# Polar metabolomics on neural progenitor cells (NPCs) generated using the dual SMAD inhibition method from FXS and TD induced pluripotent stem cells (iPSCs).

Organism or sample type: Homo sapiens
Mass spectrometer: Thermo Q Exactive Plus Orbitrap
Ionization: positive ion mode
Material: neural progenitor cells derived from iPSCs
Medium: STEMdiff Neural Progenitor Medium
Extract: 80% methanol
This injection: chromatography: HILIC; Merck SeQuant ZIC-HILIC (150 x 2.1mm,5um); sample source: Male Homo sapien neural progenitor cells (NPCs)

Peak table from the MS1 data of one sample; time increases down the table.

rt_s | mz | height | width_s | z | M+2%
480 | 768.121 | 1.2e5 | 7 | - | -
482 | 347.085 | 3.8e5 | 10 | - | -
482 | 340.153 | 3.7e5 | 10 | - | -
482 | 380.103 | 2.9e5 | 8 | - | -
482 | 142.050 | 2.3e5 | 10 | - | -
482 | 291.118 | 2.2e5 | 13 | - | -
482 | 349.118 | 1.9e5 | 21 | - | -
483 | 370.052 | 4.4e5 | 11 | - | -
483 | 129.060 | 3.6e5 | 11 | - | -
483 | 217.130 | 2.4e5 | 11 | - | -
483 | 70.066 | 1.5e5 | 20 | - | -
483 | 75.056 | 1.5e5 | 127 | - | -
483 | 245.113 | 1.1e5 | 8 | - | -
485 | 90.092 | 4.7e5 | 78 | - | -
485 | 218.150 | 4.2e5 | 13 | - | -
485 | 275.135 | 2.0e5 | 6 | - | -
485 | 151.097 | 1.8e5 | 7 | - | -
488 | 130.066 | 4.5e5 | 16 | - | -
488 | 111.075 | 1.5e5 | 21 | - | -
489 | 147.018 | 5.2e5 | 11 | - | -
489 | 130.002 | 4.3e5 | 10 | - | -
489 | 358.164 | 3.0e5 | 16 | - | -
489 | 220.081 | 2.9e5 | 16 | - | -
489 | 564.050 | 2.0e5 | 16 | - | -
489 | 367.149 | 1.6e5 | 11 | - | -
489 | 311.164 | 1.5e5 | 35 | - | -
490 | 73.790 | 3.9e5 | 11 | - | -
490 | 129.332 | 3.7e5 | 13 | - | -
490 | 213.048 | 1.4e5 | 13 | - | -
490 | 75.032 | 1.3e5 | 16 | - | -
492 | 80.050 | 5.4e5 | 14 | - | -
492 | 85.029 | 5.4e5 | 14 | - | -
492 | 125.071 | 4.8e5 | 23 | - | -
492 | 146.213 | 4.4e5 | 11 | - | -
492 | 112.040 | 4.2e5 | 13 | - | -
492 | 130.774 | 4.1e5 | 10 | - | -
492 | 294.061 | 3.6e5 | 13 | - | -
492 | 85.042 | 2.7e5 | 16 | - | -
492 | 708.080 | 2.7e5 | 17 | - | -
492 | 372.319 | 2.7e5 | 37 | - | -
